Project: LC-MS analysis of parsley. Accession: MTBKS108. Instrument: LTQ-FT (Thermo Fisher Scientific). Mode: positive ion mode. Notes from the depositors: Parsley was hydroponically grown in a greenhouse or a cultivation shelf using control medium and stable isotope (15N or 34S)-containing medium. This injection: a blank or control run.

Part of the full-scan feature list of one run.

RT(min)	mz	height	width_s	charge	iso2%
89.36	279.2318	4.4e3	36	-	-
89.40	341.2505	1.5e4	11	-	-
89.40	518.3394	7.5e3	145	-	-
89.43	691.1076	1.6e4	19	-	-
89.43	552.8898	1.6e4	9	-	-
89.43	502.6275	1.0e4	13	-	-
89.43	253.0859	9.5e3	17	1	-
89.43	300.2894	5.1e3	13	-	-
89.43	844.0855	4.4e3	30	-	-
89.50	341.2505	1.4e4	10	-	-
89.50	394.9011	4.7e3	15	-	-
89.54	614.2724	1.0e4	15	-	-
89.54	552.8484	9.2e3	6	-	-
89.54	691.0515	8.6e3	27	-	-
89.54	625.3918	7.8e3	25	-	-
89.54	502.5924	5.8e3	6	-	-
89.54	502.5994	5.7e3	10	-	-
89.54	1010.3563	5.3e3	12	-	-
89.57	620.4369	1.7e4	21	1	-
89.57	921.4320	7.8e3	19	-	-
89.57	343.2662	7.2e3	67	-	-
89.57	963.7402	6.2e3	46	-	-
89.61	915.5324	5.6e3	44	-	-
89.61	323.2397	4.8e3	48	-	-
89.61	1121.4786	4.3e3	17	-	-
89.64	324.2069	1.0e4	17	-	-
89.64	1105.7287	9.0e3	23	-	-
89.64	329.2868	4.5e3	25	-	-
89.68	1105.7085	9.0e3	23	-	-
89.68	394.9111	8.2e3	36	-	-
89.68	322.2715	6.9e3	27	-	-
89.68	448.5399	4.3e3	260	-	-
89.71	341.2505	1.5e4	36	-	-
89.71	1382.1423	1.1e4	25	-	-
89.74	691.0781	1.7e4	27	-	-
89.74	345.2818	6.2e3	53	-	-
89.74	614.2817	5.9e3	27	-	-
89.74	368.5860	5.8e3	34	-	-
89.74	460.7227	5.5e3	17	-	-
89.74	487.2972	4.8e3	69	-	-
89.74	764.5376	4.6e3	48	-	-
89.74	691.0628	4.3e3	25	-	-
89.74	271.1878	4.0e3	46	-	-
89.78	502.6213	1.3e4	27	-	-
89.78	394.9168	8.7e3	23	-	-
89.78	460.7348	7.2e3	25	-	-
89.78	425.2947	7.2e3	29	-	-
89.78	368.5901	7.1e3	25	-	-
89.78	848.5168	4.6e3	29	-	-
89.78	328.2716	4.2e3	63	-	-
89.81	643.5875	7.4e3	61	-	-
89.81	300.2897	7.1e3	29	-	-
89.81	667.6057	5.1e3	48	-	-
89.81	637.5403	4.6e3	33	-	-
89.81	512.2726	4.2e3	46	-	-
89.85	448.2597	4.4e3	15	-	-
89.89	966.3302	4.7e3	15	-	-
89.92	253.0859	1.1e4	36	1	-
89.92	962.7374	1.0e4	36	-	-
89.92	671.5456	4.6e3	36	-	-
89.96	576.4108	1.1e4	21	-	-
89.96	324.2069	8.1e3	8	-	-
89.96	322.2716	7.5e3	13	-	-
89.96	394.9207	7.1e3	30	-	-
89.96	581.3664	5.6e3	21	-	-
89.96	413.2325	4.7e3	21	-	-
89.96	325.2555	4.1e3	36	-	-
89.96	329.2869	4.0e3	21	-	-
89.99	394.9259	5.6e3	13	-	-
89.99	342.2537	5.5e3	8	-	-
89.99	271.1879	4.8e3	40	-	-
90.06	394.9291	9.3e3	27	-	-
90.06	1105.7627	8.6e3	32	-	-
90.06	368.6011	7.3e3	27	-	-
90.06	425.3103	6.5e3	10	-	-
90.10	368.5933	6.1e3	46	-	-
90.13	789.8513	1.0e4	21	-	-
90.13	518.3391	8.4e3	36	-	-
90.17	789.8282	1.1e4	36	-	-
90.17	460.7394	6.7e3	30	-	-
90.24	504.3235	5.7e3	61	-	-
90.24	537.3396	4.7e3	27	-	-
90.24	371.1011	4.3e3	101	-	-
90.27	921.4759	7.5e3	40	-	-
90.27	532.3844	6.7e3	19	-	-
90.27	198.1852	5.6e3	23	-	-
90.31	789.8424	1.2e4	54	-	-
90.31	359.2611	5.1e3	40	-	-
90.31	448.5399	4.1e3	9	-	-
90.38	502.6353	1.4e4	30	-	-
90.38	328.2747	1.3e4	91	1	-
90.38	324.2070	9.0e3	21	-	-
90.38	425.3041	7.9e3	19	-	-
90.41	322.2715	6.0e3	23	-	-
90.41	563.2464	4.5e3	55	-	-
90.45	253.0859	1.2e4	25	-	-
90.45	764.5209	7.1e3	67	-	-
90.45	300.2897	5.6e3	12	-	-
90.48	691.1281	1.5e4	21	-	-
90.48	502.6413	1.1e4	17	-	-
90.48	614.3520	7.8e3	14	-	-
90.48	607.3912	6.6e3	78	-	-
90.48	552.9230	6.4e3	32	-	-
90.48	325.2554	4.4e3	23	-	-
90.52	552.9072	1.4e4	21	-	-
90.52	341.2505	1.1e4	42	-	-
90.52	789.8564	9.3e3	12	-	-
90.52	552.9172	8.9e3	19	-	-
90.52	640.5598	6.4e3	78	-	-
90.52	297.2422	4.4e3	34	-	-
90.52	323.2400	4.1e3	105	-	-
90.55	512.2731	4.5e3	17	-	-
90.59	368.6030	7.7e3	32	-	-
90.59	343.2661	7.2e3	19	-	-
90.62	682.4869	9.3e3	197	-	-
90.62	324.2069	8.6e3	13	1	-
90.62	345.2817	7.4e3	59	-	-
90.62	667.6070	6.1e3	57	-	-
90.66	747.5215	4.5e3	120	-	-
90.66	448.5397	4.3e3	25	-	-
90.66	515.8623	4.0e3	264	-	-
90.69	654.5388	5.6e3	44	-	-
90.69	493.3138	4.3e3	21	-	-
90.73	552.8679	8.0e3	36	-	-
90.73	502.6202	7.9e3	21	-	-
90.73	517.9663	6.4e3	283	-	-
90.76	385.1645	8.5e3	15	-	-
90.76	198.1844	5.0e3	23	-	-
90.76	550.2803	4.2e3	19	-	-
90.80	522.2487	1.1e4	21	1	-
90.80	505.2218	5.1e3	13	-	-
90.83	536.2644	8.9e3	23	1	-
90.83	518.3394	7.8e3	46	-	-
90.83	324.2070	7.6e3	17	-	-
90.83	437.3734	5.1e3	11	-	-
90.83	297.2423	4.3e3	36	-	-
90.87	552.9072	1.6e4	11	-	-
90.87	343.2662	7.6e3	29	-	-
90.90	502.6234	1.7e4	13	-	-
90.90	368.5923	8.0e3	13	-	-
90.90	521.2171	4.3e3	42	-	-
90.94	1105.7344	8.8e3	8	-	-
90.94	425.2962	6.9e3	36	-	-
90.94	271.1877	4.9e3	38	-	-
90.94	710.5166	4.5e3	29	-	-
90.97	437.3740	4.5e3	14	-	-
91.01	962.7364	1.3e4	29	1	28
91.01	322.2716	8.8e3	23	-	-
91.01	198.1853	6.7e3	54	-	-
91.01	368.5974	6.4e3	46	-	-
91.01	565.6061	4.2e3	50	-	-
91.04	1382.1766	1.1e4	50	-	-
91.04	1105.7612	9.8e3	21	-	-
91.04	502.6376	9.3e3	12	-	-
91.04	394.9303	7.8e3	15	-	-
91.04	460.7483	7.0e3	63	-	-
91.07	300.2896	1.3e4	21	1	-
91.07	984.7188	5.8e3	25	1	-
91.07	747.8661	4.7e3	77	-	-
91.07	849.0635	4.0e3	59	-	-
91.11	502.6231	1.3e4	15	-	-
91.11	324.2067	8.7e3	11	-	-
91.11	612.5750	7.6e3	23	-	-
91.11	1121.3763	4.1e3	19	-	-
91.14	460.7341	8.1e3	21	-	-
91.18	1105.7294	1.0e4	11	-	-
91.18	394.9141	1.0e4	11	-	-
91.18	425.2913	7.6e3	11	-	-
91.18	691.0752	5.0e3	13	-	-
91.22	502.6148	1.6e4	17	-	-
91.22	789.8162	1.3e4	17	-	-
91.22	921.4467	8.1e3	15	-	-
91.22	283.2826	6.2e3	11	-	-
91.22	552.8573	5.2e3	21	-	-
91.22	564.7195	4.6e3	156	-	-
91.25	345.2817	7.2e3	31	-	-
91.32	691.1340	1.7e4	13	-	-
91.32	764.5211	8.5e3	46	1	-
91.32	381.2432	7.0e3	21	-	-
91.36	502.6431	1.1e4	17	-	-
91.39	502.6352	1.3e4	19	-	-
91.39	614.3365	1.3e4	19	-	-
91.39	253.0859	1.2e4	40	-	-
91.39	1382.1869	1.0e4	23	-	-
91.39	425.3086	6.1e3	23	-	-
91.46	343.2661	7.9e3	23	-	-
91.46	329.2863	4.9e3	17	-	-
91.46	480.8133	4.0e3	77	-	-
91.50	643.5877	1.0e4	113	-	-
91.50	749.4233	4.1e3	17	-	-
91.53	394.9177	9.3e3	13	-	-
91.53	324.2069	8.2e3	38	1	-
91.57	691.1169	1.7e4	21	-	-
91.60	607.3911	6.3e3	75	-	-
91.60	271.1878	4.8e3	40	-	-
91.60	916.5373	4.0e3	15	-	-
91.64	502.6195	1.3e4	17	-	-
91.64	381.2430	1.0e4	35	-	-
91.64	359.2609	4.8e3	69	-	-
91.67	253.0859	1.1e4	27	-	-
91.67	329.2869	5.2e3	17	-	-
91.74	502.6128	1.6e4	23	-	-
91.74	394.9126	1.0e4	27	-	-
91.74	448.2608	4.4e3	109	-	-
91.74	1357.9495	4.1e3	23	-	-
91.78	343.2662	1.1e4	29	-	-
91.78	552.8621	6.2e3	16	-	-
91.81	328.2747	1.3e4	86	-	-
91.81	368.5821	5.2e3	8	-	-
91.81	964.7461	4.8e3	16	-	-
91.84	789.8117	1.2e4	16	-	-
91.84	1382.1309	1.2e4	27	-	-
91.84	300.2896	1.2e4	23	1	-
91.84	1105.7231	1.0e4	31	-	-
91.84	460.7335	9.2e3	27	-	-
91.84	479.8513	6.8e3	284	-	-
91.84	614.2794	5.7e3	27	-	-
91.84	614.2902	4.9e3	27	-	-
91.84	371.1010	4.8e3	33	-	-
91.84	1121.3220	4.5e3	16	-	-
91.84	748.5257	4.4e3	33	-	-
91.88	394.9180	9.1e3	25	-	-
91.88	425.2936	7.4e3	31	-	-
91.88	324.2069	7.4e3	16	-	-
91.88	747.5227	5.5e3	44	-	-
91.88	691.0737	5.5e3	31	-	-
91.88	616.8464	5.1e3	50	-	-
91.88	503.3545	4.5e3	35	-	-
91.91	322.2715	9.3e3	23	-	-
91.91	612.5747	7.5e3	23	1	-
91.91	984.7188	5.6e3	21	-	-
91.95	394.9298	8.0e3	25	-	-
91.95	425.3081	5.9e3	40	-	-
91.95	515.8630	4.0e3	52	-	-
91.98	614.3175	1.4e4	15	-	-
91.98	502.6358	1.3e4	15	-	-
91.98	962.7374	1.0e4	29	1	-
91.98	1105.7807	8.8e3	27	-	-
91.98	198.1852	7.5e3	52	-	-
91.98	722.5097	5.5e3	13	-	-
92.02	325.2557	5.8e3	75	-	-
92.05	283.2826	5.5e3	13	-	-
92.05	747.5223	5.4e3	38	-	-
92.05	609.5338	4.1e3	27	-	-
92.09	686.4391	1.2e4	199	-	-
92.09	502.6639	1.1e4	11	-	-
92.09	614.3872	4.4e3	15	-	-
92.09	564.8816	4.4e3	23	-	-
92.12	341.2505	1.4e4	100	-	-
92.12	368.6093	6.3e3	21	-	-
92.12	737.5456	5.3e3	75	-	-
92.12	371.1010	4.1e3	19	-	-
92.16	460.7505	6.2e3	25	-	-
92.19	502.6529	1.5e4	10	-	-
92.19	789.8722	1.2e4	13	-	-
92.19	343.2662	9.4e3	13	-	-
92.19	1105.8143	8.9e3	15	-	-
92.19	460.7660	8.5e3	13	-	-
92.19	921.5140	8.5e3	13	-	-
92.19	324.2070	8.0e3	23	-	-
92.19	345.2818	7.1e3	65	-	-
92.19	425.3239	6.9e3	13	-	-
92.19	323.2398	4.3e3	42	-	-
92.19	849.0652	4.2e3	37	-	-
92.19	300.2896	4.0e3	8	-	-
92.23	502.6473	8.6e3	17	-	-
92.23	1346.3920	4.4e3	19	-	-
92.26	655.5513	9.6e3	88	-	-
92.26	328.2712	4.2e3	82	-	-
92.33	394.9219	8.1e3	13	-	-
92.33	479.8520	6.3e3	88	-	-
92.33	563.2753	5.1e3	21	-	-
92.33	611.9525	4.8e3	417	-	-
92.33	726.4621	4.1e3	36	-	-
92.37	644.5911	5.9e3	77	-	-
92.37	680.4581	5.7e3	90	-	-
92.37	710.5182	4.9e3	44	-	-
92.37	271.1875	4.4e3	15	-	-
92.37	481.5638	4.1e3	65	-	-
92.40	343.2663	9.1e3	17	-	-
92.40	543.1782	6.4e3	21	-	-
92.40	450.7871	4.9e3	174	-	-
92.40	515.8632	4.4e3	120	-	-
92.40	656.5548	4.4e3	21	-	-
92.44	328.2747	1.4e4	50	-	-
92.44	425.3001	7.6e3	21	-	-
92.44	368.5934	7.2e3	23	-	-
92.44	381.2430	7.0e3	38	-	-
92.44	505.2111	4.5e3	13	-	-
92.44	1121.1730	4.1e3	29	-	-
92.47	502.6253	1.4e4	21	-	-
92.47	789.8282	1.2e4	31	-	-
92.47	385.1646	9.5e3	19	-	-
92.47	1105.7407	9.2e3	15	-	-
92.47	460.7425	7.6e3	40	-	-
92.47	345.2818	6.5e3	15	-	-
92.47	413.2328	4.1e3	86	-	-
92.51	253.0859	1.1e4	36	-	-
92.51	368.5836	7.9e3	15	-	-
92.51	297.2424	5.1e3	42	-	-
92.51	481.9940	4.2e3	27	-	-
92.54	921.4598	8.8e3	19	-	-
92.54	325.2559	6.3e3	10	-	-
92.54	844.0868	4.1e3	29	-	-
92.57	480.8134	4.3e3	111	-	-
92.61	552.8618	8.1e3	19	-	-
92.61	614.2728	7.8e3	19	-	-
92.61	552.8512	7.4e3	29	-	-
92.61	694.4729	5.3e3	23	-	-
92.64	745.5431	4.9e3	163	-	-
92.64	614.3533	4.6e3	13	-	-
92.64	516.4800	4.3e3	38	-	-
92.64	510.4928	4.0e3	36	-	-
92.68	460.7303	9.7e3	13	-	-
92.68	394.9115	9.0e3	15	-	-
92.68	425.2900	8.6e3	19	-	-
92.68	324.2070	7.5e3	29	-	-
92.68	518.5885	5.9e3	400	-	-
92.68	898.6100	4.1e3	32	-	-
92.71	789.8128	1.3e4	15	-	-
92.71	394.9148	1.1e4	15	-	-
92.71	341.2505	9.5e3	59	-	-
92.71	368.5869	9.4e3	21	-	-
92.71	921.4457	8.1e3	12	-	-
92.75	502.6264	1.1e4	27	-	-
92.75	343.2663	8.0e3	36	-	-
92.78	764.5393	5.9e3	12	-	-
92.85	282.2791	1.7e4	38	1	-
92.85	502.6324	1.6e4	15	-	-
92.85	721.5072	1.3e4	266	-	-
92.85	425.3066	9.0e3	19	-	-
92.85	368.5980	9.0e3	65	-	-
92.85	1121.1358	4.4e3	19	-	-
92.89	789.8409	1.3e4	17	-	-
92.89	921.4746	7.6e3	21	-	-
92.89	1121.1077	4.7e3	15	-	-
92.92	502.6379	1.6e4	46	-	-
92.92	394.9308	9.4e3	21	-	-
92.92	710.5176	4.8e3	44	-	-
92.96	1382.1813	1.1e4	23	-	-
92.96	667.6061	8.0e3	65	-	-
92.99	328.2746	1.4e4	38	-	-
92.99	502.6464	1.4e4	9	-	-
92.99	481.9938	4.4e3	28	-	-
92.99	329.2869	4.3e3	17	-	-
92.99	664.4365	4.0e3	184	-	-
93.06	1105.7346	1.0e4	23	-	-
93.06	460.7398	8.1e3	15	-	-
93.06	733.5060	7.0e3	28	-	-
93.06	737.5464	6.7e3	55	-	-
93.06	854.5852	5.2e3	32	-	-
93.10	324.2069	8.0e3	44	-	-
93.14	747.5223	7.6e3	48	-	-
93.14	765.5249	4.5e3	46	-	-
93.17	663.4327	8.6e3	254	-	-
93.17	198.1851	7.4e3	57	-	-
93.17	449.3803	4.2e3	11	-	-
93.17	564.8815	4.0e3	55	-	-
93.21	1382.2082	1.1e4	27	-	-
93.21	951.8415	8.7e3	40	-	-
93.21	614.3504	8.6e3	25	-	-
93.21	667.6057	7.8e3	27	-	-
93.21	460.7579	7.7e3	51	-	-
93.21	502.6497	6.4e3	25	-	-
93.21	325.2556	5.8e3	36	-	-
93.24	686.4393	1.1e4	68	-	-
93.24	640.5598	1.1e4	119	-	-
93.24	696.5020	5.9e3	17	-	-
93.24	371.1011	5.4e3	59	-	-
93.24	399.2537	4.0e3	93	-	-
93.28	789.8550	1.3e4	27	-	-
93.28	394.9334	1.0e4	30	-	-
93.28	368.6052	8.8e3	27	-	-
93.28	271.1879	5.0e3	38	-	-
93.31	921.4843	8.5e3	17	-	-
93.31	614.0402	4.5e3	57	-	-
93.35	502.6436	1.5e4	23	-	-
93.35	1105.7826	9.8e3	30	-	-
93.35	425.3171	7.4e3	34	-	-
93.35	368.6083	6.8e3	38	-	-
93.35	343.2660	4.9e3	17	-	-
93.38	722.5116	6.7e3	32	-	-
93.38	764.5373	5.8e3	46	1	-
93.42	425.3114	8.6e3	19	-	-
93.42	460.7526	7.9e3	19	-	-
93.42	381.2430	7.1e3	57	-	-
93.42	616.8454	4.9e3	44	-	-
93.42	518.2153	4.6e3	34	-	-
93.42	273.0910	4.2e3	29	-	-
93.45	253.0859	1.3e4	44	-	-
93.45	345.2819	7.5e3	53	-	-
93.49	502.6229	1.1e4	13	-	-
93.49	1382.1696	1.1e4	13	-	-
93.49	921.4684	8.7e3	17	-	-
93.49	282.2790	6.5e3	19	-	-
93.49	810.5578	5.6e3	36	-	-
93.49	329.2869	4.7e3	34	-	-
93.49	481.5639	4.6e3	99	-	-
93.49	609.5348	4.5e3	21	-	-
93.49	521.2162	4.3e3	55	-	-
